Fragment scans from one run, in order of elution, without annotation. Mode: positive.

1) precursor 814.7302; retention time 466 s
125.0000 → 6
184.0729 → 100
185.0758 → 35
796.6785 → 17
812.0845 → 8

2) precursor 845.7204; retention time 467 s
184.0738 → 18
787.6694 → 100
845.7182 → 23

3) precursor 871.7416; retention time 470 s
184.0728 → 16
813.6826 → 100
871.7374 → 16

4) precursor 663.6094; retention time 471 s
289.2520 → 6
290.2556 → 6
337.2739 → 7
338.2773 → 8
339.2894 → 34
340.2932 → 36
363.2899 → 23
364.2931 → 28
366.3082 → 5
495.2650 → 14
551.3291 → 14
607.3900 → 17
628.5374 → 100
646.5483 → 66

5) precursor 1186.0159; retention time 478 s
591.4959 → 38
617.5098 → 100
1186.0189 → 38

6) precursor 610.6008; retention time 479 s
311.2590 → 8
313.2741 → 44
337.2741 → 46
339.2893 → 13
575.5035 → 100
593.5054 → 6

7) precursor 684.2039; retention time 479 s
147.0657 → 9
207.0328 → 15
221.0853 → 27
267.0001 → 13
281.0523 → 19
295.1044 → 8
324.9870 → 5
341.0186 → 56
355.0711 → 56
400.9865 → 13
429.0892 → 100
475.0043 → 5
489.0574 → 7
684.2039 → 94

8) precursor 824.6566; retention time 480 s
184.0732 → 5
640.6026 → 2
641.6041 → 12
683.5964 → 4
764.5890 → 3
765.5980 → 23
824.6661 → 100

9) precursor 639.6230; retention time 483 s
265.2527 → 6
266.2560 → 5
338.2770 → 4
339.2885 → 73
340.2925 → 73
341.3066 → 5
342.3090 → 5
603.5359 → 5
604.5367 → 100
622.5485 → 19

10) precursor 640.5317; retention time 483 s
339.2898 → 42
340.2934 → 65
341.2966 → 52
603.5364 → 4
604.5396 → 5
605.5413 → 100
623.5534 → 16

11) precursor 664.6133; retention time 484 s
270.2300 → 11
287.2366 → 13
288.2409 → 18
289.2438 → 9
339.2911 → 9
341.3055 → 56
342.3094 → 100
343.3121 → 61
361.2723 → 10
362.2772 → 21
363.2812 → 16
365.3071 → 8
629.5450 → 53
647.5530 → 71

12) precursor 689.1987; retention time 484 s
313.2715 → 11
314.2701 → 9
339.2894 → 14
340.2946 → 11
341.3044 → 16
342.3070 → 17
367.3177 → 19
368.3244 → 19
387.2907 → 9
388.2953 → 11
390.3123 → 9
654.5556 → 70
672.5646 → 100
689.1989 → 98

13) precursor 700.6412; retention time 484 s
59.0619 → 3
327.2930 → 4
353.3078 → 10
355.3163 → 6
427.2998 → 3
551.5030 → 2
591.5381 → 3
618.5135 → 17
624.5819 → 5
642.5858 → 11
665.5502 → 9
668.4926 → 3
683.5555 → 7
700.6375 → 100

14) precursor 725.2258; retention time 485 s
59.0629 → 5
426.3320 → 6
451.3400 → 5
452.3503 → 8
578.5233 → 17
643.5288 → 100
725.2330 → 50

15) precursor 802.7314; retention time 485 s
124.9995 → 5
184.0728 → 100
185.0758 → 32
784.6786 → 14
800.1299 → 6

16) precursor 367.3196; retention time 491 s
88.1128 → 100
89.1163 → 34
280.1007 → 5
322.3109 → 7
367.3221 → 95

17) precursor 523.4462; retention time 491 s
132.1392 → 5
183.1172 → 5
185.1324 → 7
187.1486 → 6
197.1302 → 14
211.1459 → 7
211.1580 → 8
267.2128 → 100
505.4939 → 11
523.4464 → 98

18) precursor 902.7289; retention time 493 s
573.4810 → 6
575.5026 → 2
585.4611 → 2
589.4874 → 3
601.5269 → 2
603.5394 → 11
611.4747 → 5
613.4797 → 5
629.4761 → 4
743.5836 → 5
815.7004 → 4
867.7111 → 17
885.7246 → 10
902.7377 → 100

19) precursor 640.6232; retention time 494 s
282.2814 → 4
338.2780 → 4
339.2878 → 13
340.2923 → 22
341.2954 → 18
342.3071 → 7
343.3141 → 4
604.6050 → 4
605.5425 → 77
622.6133 → 32
623.5506 → 5
640.6172 → 100

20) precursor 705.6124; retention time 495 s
59.0625 → 16
184.0728 → 1
406.3053 → 1
407.3066 → 1
407.3304 → 2
408.3186 → 2
408.3334 → 1
409.3374 → 1
566.3892 → 1
566.4034 → 1
599.5068 → 2
600.4999 → 2
688.5644 → 3
705.6108 → 100

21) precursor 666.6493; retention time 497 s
59.0629 → 5
341.3062 → 14
342.3098 → 21
343.3117 → 13
363.2889 → 7
364.2937 → 17
365.2979 → 12
369.3019 → 26
393.2999 → 41
395.3180 → 13
575.4999 → 41
631.5592 → 100
648.6224 → 16
649.5649 → 45

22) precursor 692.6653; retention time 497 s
59.0624 → 5
339.2953 → 3
340.2950 → 5
341.2975 → 4
392.3231 → 4
393.3284 → 3
413.2733 → 4
414.2753 → 4
421.3315 → 2
577.5223 → 8
616.6038 → 3
657.5721 → 19
675.5815 → 17
692.6632 → 100

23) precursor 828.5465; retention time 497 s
184.0733 → 10
197.0819 → 6
555.3983 → 2
601.5339 → 2
623.5097 → 3
645.4827 → 14
769.4874 → 12
793.5959 → 3
793.6278 → 4
810.6765 → 2
811.6395 → 11
816.7114 → 3
817.7131 → 2
828.5519 → 100

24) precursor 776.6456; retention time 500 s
184.0723 → 13
503.3709 → 3
575.5021 → 1
577.5162 → 1
635.5959 → 25
759.6106 → 2
776.6465 → 100

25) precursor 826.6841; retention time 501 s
184.0726 → 45
467.3742 → 20
493.3887 → 27
575.5075 → 10
577.5187 → 18
654.6157 → 10
685.6152 → 23
766.5919 → 9
767.5992 → 31
778.6083 → 22
809.6149 → 27
815.7062 → 100
816.6982 → 18
816.7328 → 21

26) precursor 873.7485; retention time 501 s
184.0730 → 13
815.7006 → 100

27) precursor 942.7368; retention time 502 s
575.5021 → 7
577.5159 → 3
599.5065 → 1
603.5347 → 1
643.4557 → 1
651.4507 → 2
664.5814 → 1
669.4672 → 3
671.4839 → 1
889.6863 → 2
907.7102 → 7
925.7126 → 10
925.7726 → 1
942.7474 → 100

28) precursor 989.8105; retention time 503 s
184.0734 → 12
815.6997 → 89
989.8096 → 100

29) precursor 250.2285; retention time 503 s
83.0617 → 4
84.0827 → 5
107.0583 → 3
108.0794 → 2
123.0811 → 3
124.0861 → 31
166.1334 → 56
167.1564 → 4
208.1791 → 48
215.1253 → 3
233.2141 → 2
250.2267 → 100

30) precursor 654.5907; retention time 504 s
264.2664 → 7
282.2791 → 10
300.2903 → 9
318.3003 → 6
354.3714 → 4
355.2856 → 22
381.2988 → 48
383.3183 → 4
549.4854 → 6
577.5184 → 20
618.6207 → 11
619.5513 → 5
636.6283 → 100

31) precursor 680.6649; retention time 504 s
59.0626 → 19
439.2055 → 3
495.2635 → 13
551.3255 → 14
604.6052 → 6
607.3892 → 23
662.6407 → 3
663.4542 → 69
680.6662 → 100

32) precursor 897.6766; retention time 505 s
301.1390 → 8
601.5142 → 4
615.4893 → 2
619.5264 → 23
654.6238 → 3
778.6177 → 5
810.5706 → 2
810.6047 → 4
837.6547 → 6
837.6880 → 26
839.6750 → 5
862.7015 → 3
880.7180 → 3
897.6868 → 100

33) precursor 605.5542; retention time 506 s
252.2682 → 13
253.2724 → 10
264.2686 → 100
265.2721 → 89
282.2798 → 19
283.2826 → 19
341.3619 → 4
575.5969 → 12
587.5964 → 42

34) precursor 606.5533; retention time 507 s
252.2673 → 8
253.2717 → 10
264.2682 → 69
265.2718 → 100
266.2751 → 46
268.3000 → 5
282.2805 → 9
283.2825 → 14
284.2857 → 6
576.6000 → 9
588.6007 → 45

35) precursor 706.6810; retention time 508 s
59.0629 → 25
264.2691 → 3
587.6031 → 1
605.6061 → 5
630.6185 → 11
648.6288 → 3
704.4327 → 2
706.6816 → 100

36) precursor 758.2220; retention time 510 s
147.0654 → 11
184.0731 → 6
207.0322 → 11
221.0842 → 22
266.9984 → 6
281.0503 → 55
295.1028 → 7
326.9659 → 10
341.0174 → 33
355.0698 → 33
415.0362 → 30
429.0879 → 52
503.1062 → 67
758.2186 → 100

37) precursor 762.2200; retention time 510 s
281.0508 → 9
282.0523 → 7
283.0495 → 13
284.0493 → 5
343.0163 → 7
357.0678 → 5
417.0349 → 5
431.0879 → 7
432.0883 → 4
433.0851 → 5
505.1070 → 10
506.1055 → 6
507.1040 → 11
762.2184 → 100

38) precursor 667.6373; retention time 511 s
339.2899 → 20
340.2935 → 20
367.3212 → 18
368.3248 → 22
632.5694 → 100
650.5792 → 9

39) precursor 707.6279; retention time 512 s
59.0627 → 100
264.2702 → 11
408.3217 → 13
409.3286 → 15
410.3394 → 15
436.3491 → 13
574.4865 → 23
602.5217 → 14
606.6111 → 9
630.6161 → 19
631.6271 → 28
648.6347 → 10
649.6245 → 10
690.5878 → 8

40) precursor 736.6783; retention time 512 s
88.1125 → 100
89.1159 → 14
184.0739 → 11
185.0751 → 7
262.2523 → 7
264.2719 → 13
630.6238 → 23
631.6196 → 62
648.6223 → 10
649.6340 → 28
676.4905 → 10
701.5651 → 14
701.5963 → 7
734.3926 → 7

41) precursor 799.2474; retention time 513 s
59.0630 → 13
184.0725 → 1
391.2853 → 1
796.7039 → 1
799.2475 → 100

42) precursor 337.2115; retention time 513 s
59.0625 → 100
81.0690 → 5
279.0917 → 5
337.2113 → 56

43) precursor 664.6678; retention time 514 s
59.0630 → 11
339.2928 → 9
341.3013 → 9
440.2074 → 14
495.2692 → 27
496.2693 → 59
551.3295 → 17
552.3291 → 70
607.3798 → 9
608.3928 → 82
629.5477 → 47
646.6356 → 32
647.5616 → 16
664.6685 → 100

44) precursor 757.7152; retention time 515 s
147.0643 → 12
207.0332 → 9
221.0839 → 23
267.0005 → 5
281.0511 → 100
295.1041 → 6
326.9655 → 7
341.0187 → 47
355.0699 → 36
415.0361 → 38
429.0888 → 64
503.1082 → 90
741.2045 → 5
755.8094 → 4

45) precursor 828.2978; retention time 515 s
184.0738 → 55
265.2736 → 11
529.3914 → 10
555.4088 → 18
577.5180 → 56
603.5181 → 11
645.4837 → 42
648.6556 → 15
687.6238 → 66
687.6495 → 20
769.4825 → 49
793.6000 → 10
810.7048 → 54
811.6471 → 100

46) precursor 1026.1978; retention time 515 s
221.0856 → 4
475.0160 → 2
594.9410 → 3
608.9977 → 3
668.9551 → 2
683.0160 → 2
728.9060 → 3
742.9842 → 6
816.9880 → 9
831.0452 → 4
905.0729 → 26
993.1424 → 28
1009.1655 → 11
1026.1956 → 100

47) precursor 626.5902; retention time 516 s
266.2834 → 5
297.2609 → 5
314.2877 → 12
315.2722 → 3
332.2981 → 5
578.5869 → 3
591.5579 → 1
608.6132 → 36
609.5640 → 1
626.5950 → 100

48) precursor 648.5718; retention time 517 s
262.2531 → 23
264.2687 → 23
612.6078 → 12
630.6188 → 100

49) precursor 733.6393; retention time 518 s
59.0623 → 17
102.1280 → 23
184.0681 → 28
264.2460 → 20
435.3335 → 26
436.3513 → 96
437.3699 → 27
599.5026 → 15
600.5003 → 58
600.5342 → 17
616.1870 → 43
632.6321 → 100
638.1664 → 15
716.5967 → 43

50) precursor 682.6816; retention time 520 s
59.0630 → 8
339.2928 → 7
496.2687 → 10
497.2716 → 11
552.3271 → 9
553.3352 → 17
608.3835 → 8
609.4050 → 28
619.6279 → 23
637.6210 → 6
647.5853 → 37
665.4587 → 100
665.6010 → 10
682.6761 → 88

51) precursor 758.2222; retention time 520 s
147.0641 → 2
184.0733 → 16
207.0316 → 2
221.0841 → 3
266.9990 → 1
281.0506 → 17
295.1003 → 1
326.9688 → 2
341.0155 → 8
355.0703 → 6
415.0346 → 5
429.0869 → 10
503.1068 → 13
758.2224 → 100

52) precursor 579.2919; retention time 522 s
301.1410 → 100
579.2955 → 15

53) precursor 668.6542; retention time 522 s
282.2756 → 3
300.2895 → 3
318.2993 → 2
339.2876 → 2
369.2979 → 3
369.3285 → 2
395.3134 → 4
577.5208 → 2
632.6438 → 2
633.5710 → 14
650.6448 → 38
658.6190 → 2
668.6499 → 100

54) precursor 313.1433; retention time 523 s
91.0547 → 67
149.0218 → 100
170.0377 → 4
205.0857 → 25
239.0722 → 13
296.1883 → 5
313.1459 → 50

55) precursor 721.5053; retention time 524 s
59.0623 → 4
421.3267 → 5
422.3392 → 7
423.3486 → 7
424.3495 → 10
449.3622 → 4
450.3697 → 7
574.4919 → 9
580.5261 → 3
601.5216 → 2
602.5220 → 14
606.5399 → 1
704.5892 → 3
721.5074 → 100

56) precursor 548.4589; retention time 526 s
132.0948 → 4
144.0915 → 6
145.1018 → 5
175.1511 → 5
197.1302 → 7
252.2664 → 18
253.1956 → 13
264.2675 → 100
268.2170 → 21
282.2817 → 17
284.2952 → 6
475.4067 → 8
518.5485 → 6
530.5347 → 16

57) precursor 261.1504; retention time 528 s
98.9749 → 100
99.9752 → 20
99.9826 → 16
139.9986 → 67
141.0052 → 14
141.0118 → 17
159.0017 → 22
160.0000 → 25
160.0367 → 15
201.0586 → 20
208.1740 → 17
220.0585 → 17
226.1101 → 13
261.1475 → 44

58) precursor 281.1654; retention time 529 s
122.0325 → 4
149.0216 → 56
150.0259 → 71
151.0275 → 100
205.0839 → 4
206.0891 → 9
207.0910 → 21
281.1629 → 26

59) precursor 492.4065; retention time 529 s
102.1279 → 100
149.0257 → 5
492.4070 → 61

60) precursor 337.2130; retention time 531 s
59.0631 → 100
254.1498 → 6
337.2112 → 61

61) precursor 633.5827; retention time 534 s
252.2685 → 12
253.2714 → 8
264.2688 → 100
265.2722 → 82
282.2794 → 19
283.2828 → 14
603.6252 → 13
615.6266 → 47

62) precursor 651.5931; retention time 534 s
252.2688 → 7
253.2721 → 4
264.2684 → 40
265.2720 → 34
282.2794 → 10
283.2827 → 8
603.6278 → 8
615.6274 → 29
633.6364 → 100

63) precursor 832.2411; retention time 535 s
147.0654 → 3
207.0322 → 3
221.0847 → 12
266.9996 → 5
281.0520 → 22
341.0191 → 9
355.0705 → 51
400.9852 → 3
415.0385 → 8
429.0900 → 12
503.1098 → 12
577.1287 → 6
815.2147 → 3
832.2410 → 100

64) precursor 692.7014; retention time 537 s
59.0627 → 9
301.1406 → 20
302.1479 → 12
339.2887 → 4
413.2686 → 40
414.2689 → 58
577.5199 → 51
657.5882 → 7
674.6584 → 3
675.4585 → 3
675.5623 → 3
692.7015 → 100

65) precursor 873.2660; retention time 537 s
59.0633 → 13
184.0729 → 1
575.5040 → 1
576.5027 → 1
577.5151 → 1
786.5984 → 1
856.7095 → 1
870.4747 → 1
873.2678 → 100

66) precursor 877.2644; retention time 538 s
59.0630 → 6
550.4921 → 2
574.4905 → 2
575.5046 → 2
576.5126 → 2
577.5230 → 5
578.5233 → 5
603.5308 → 2
604.5409 → 4
605.4821 → 1
606.4852 → 1
842.7239 → 11
860.7196 → 2
877.2681 → 100

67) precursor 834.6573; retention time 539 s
184.0729 → 18
221.0840 → 32
281.0508 → 46
282.0519 → 29
283.0493 → 28
355.0701 → 100
356.0709 → 90
357.0684 → 96
358.0690 → 39
430.0860 → 17
431.0875 → 19
504.1054 → 15
505.1046 → 20
577.5157 → 21

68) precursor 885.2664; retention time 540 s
572.4783 → 9
574.4907 → 16
576.5043 → 10
587.4639 → 8
588.4692 → 13
589.4804 → 8
590.4875 → 16
611.4701 → 11
612.4712 → 24
614.4839 → 16
850.6998 → 20
867.7122 → 12
868.7103 → 100
885.2646 → 36

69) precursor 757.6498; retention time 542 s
59.0628 → 3
184.0725 → 16
221.0831 → 4
281.0508 → 9
341.0182 → 5
415.0300 → 2
415.0465 → 2
429.0835 → 5
503.1047 → 7
575.4990 → 3
613.8850 → 7
699.5877 → 3
739.6396 → 2
757.6465 → 100

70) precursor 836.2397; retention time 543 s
184.0718 → 4
355.0729 → 4
357.0676 → 8
549.4857 → 15
563.4633 → 15
565.4820 → 5
575.5023 → 12
577.5186 → 8
591.5009 → 7
603.5366 → 4
651.5381 → 4
801.6954 → 8
819.7135 → 4
836.2383 → 100

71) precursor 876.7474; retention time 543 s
549.4874 → 4
573.4888 → 3
575.5004 → 13
577.4457 → 3
577.5159 → 26
579.4661 → 4
585.4847 → 6
587.5046 → 3
603.4608 → 5
603.5341 → 17
605.4758 → 5
841.7296 → 30
859.7408 → 3
876.7585 → 100

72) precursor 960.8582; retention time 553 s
301.1407 → 12
599.5031 → 100
601.5172 → 15
605.5486 → 11
615.5016 → 15
623.5006 → 11
639.4940 → 54
643.5278 → 12
661.4869 → 15
681.6245 → 31
682.6270 → 43
687.4946 → 44
925.7518 → 48
943.7415 → 93

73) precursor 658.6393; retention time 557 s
360.3534 → 14
640.6288 → 100
658.6465 → 33

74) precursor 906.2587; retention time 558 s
147.0663 → 3
207.0332 → 4
221.0853 → 13
267.0001 → 4
281.0524 → 14
295.1045 → 5
341.0194 → 16
355.0713 → 35
415.0379 → 5
429.0896 → 48
503.1095 → 7
651.1458 → 3
889.2363 → 6
906.2599 → 100

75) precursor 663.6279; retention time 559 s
327.0805 → 4
339.2880 → 13
383.1417 → 6
439.2024 → 22
495.2670 → 78
551.3287 → 61
607.3898 → 100
645.6079 → 11
645.6364 → 11
645.6807 → 5
663.6280 → 14

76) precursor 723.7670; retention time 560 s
88.1136 → 15
339.2879 → 17
340.2926 → 12
425.3612 → 22
451.3727 → 25
495.2630 → 20
551.3210 → 12
577.5186 → 38
607.3995 → 25
663.4549 → 82
664.4496 → 13
688.6276 → 100
706.6310 → 15
723.7720 → 77

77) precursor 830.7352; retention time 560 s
184.0726 → 3
264.2675 → 15
502.4992 → 10
531.3943 → 1
573.4848 → 1
574.4844 → 2
575.4993 → 3
577.5056 → 1
592.5034 → 1
601.5341 → 1
647.4925 → 1
795.6502 → 2
813.6620 → 4
830.7307 → 100

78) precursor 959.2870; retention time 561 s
71.0633 → 7
88.1130 → 29
597.4863 → 7
598.4867 → 14
613.4789 → 8
624.5090 → 8
632.4988 → 9
660.5219 → 9
681.6301 → 7
908.7763 → 7
924.7803 → 8
941.7176 → 23
942.7484 → 25
959.2814 → 100

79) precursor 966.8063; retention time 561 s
337.2535 → 2
577.5183 → 12
603.5368 → 4
649.5204 → 5
675.5391 → 5
931.7809 → 33
949.7722 → 3
966.7962 → 100

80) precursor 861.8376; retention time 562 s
88.1127 → 20
549.4870 → 100
550.4915 → 94
571.4722 → 15
575.5026 → 42
576.5037 → 21
577.5187 → 17
578.5178 → 22
588.4681 → 25
589.4827 → 69
591.4962 → 66
756.7198 → 25
844.7142 → 58
845.7178 → 49

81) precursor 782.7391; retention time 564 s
184.0730 → 37
264.2691 → 22
280.2623 → 1
502.4980 → 19
523.4729 → 4
723.5040 → 2
782.7421 → 100

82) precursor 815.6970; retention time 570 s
197.0812 → 5
518.4301 → 6
520.4436 → 5
522.4598 → 5
543.4418 → 4
544.4439 → 9
548.4767 → 7
570.4594 → 4
573.4842 → 5
574.4908 → 11
576.5070 → 7
600.5073 → 5
798.6576 → 19
815.6915 → 100

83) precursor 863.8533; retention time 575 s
88.1135 → 16
264.2690 → 2
502.4989 → 2
551.5010 → 4
552.5052 → 7
577.5208 → 2
590.4836 → 2
591.4984 → 3
604.5321 → 2
758.7390 → 21
776.7457 → 7
846.7264 → 2
847.7136 → 2
863.8519 → 100

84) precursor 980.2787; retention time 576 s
147.0651 → 2
207.0317 → 3
221.0841 → 10
266.9996 → 2
281.0510 → 20
295.1032 → 5
341.0179 → 11
355.0701 → 21
369.1222 → 3
415.0366 → 7
429.0880 → 30
503.1071 → 28
963.2535 → 7
980.2764 → 100

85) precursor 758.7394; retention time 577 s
184.0733 → 17
264.2685 → 30
280.2622 → 2
502.4980 → 24
758.7379 → 100

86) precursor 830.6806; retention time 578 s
184.0750 → 14
531.4064 → 37
533.4435 → 32
535.4584 → 16
557.4202 → 56
559.4654 → 16
573.4772 → 23
574.4994 → 22
575.5023 → 79
577.5179 → 100
603.5214 → 17
647.5021 → 13
812.7716 → 40
813.6632 → 81

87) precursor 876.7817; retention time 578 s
264.2682 → 4
530.5263 → 4
563.5040 → 2
575.5063 → 2
576.5035 → 2
577.5165 → 27
578.5245 → 3
579.5302 → 2
593.5007 → 2
603.5294 → 18
841.7375 → 1
858.7659 → 25
859.7460 → 4
876.7731 → 100

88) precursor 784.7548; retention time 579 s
184.0725 → 15
262.2523 → 3
264.2672 → 31
280.2633 → 2
502.4962 → 21
528.5111 → 3
530.5270 → 2
784.7518 → 100

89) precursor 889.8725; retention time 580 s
573.4877 → 9
575.4999 → 13
576.5010 → 9
577.5164 → 100
578.5201 → 64
591.4972 → 72
599.4992 → 12
603.5311 → 9
616.4994 → 17
617.5125 → 75
855.7422 → 17
872.7361 → 20
873.7476 → 38
889.8638 → 21

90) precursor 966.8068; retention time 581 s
311.2432 → 9
337.2726 → 5
603.5345 → 6
621.4857 → 100
623.5020 → 6
645.4854 → 18
647.5010 → 27
667.5252 → 5
669.4877 → 7
671.4990 → 6
695.4998 → 16
931.7702 → 8
949.7357 → 30

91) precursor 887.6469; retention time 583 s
574.4890 → 7
575.5012 → 59
576.5043 → 100
614.4840 → 5
870.7239 → 31

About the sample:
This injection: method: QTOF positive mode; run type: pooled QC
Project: Metabolomics Workbench ST000683 - GNPS - Untargeted Lipidomics for hepatic lipid profile wild type versus knockout
Keywords: Metabolomics Workbench, ST000683, MS analysis
Accession: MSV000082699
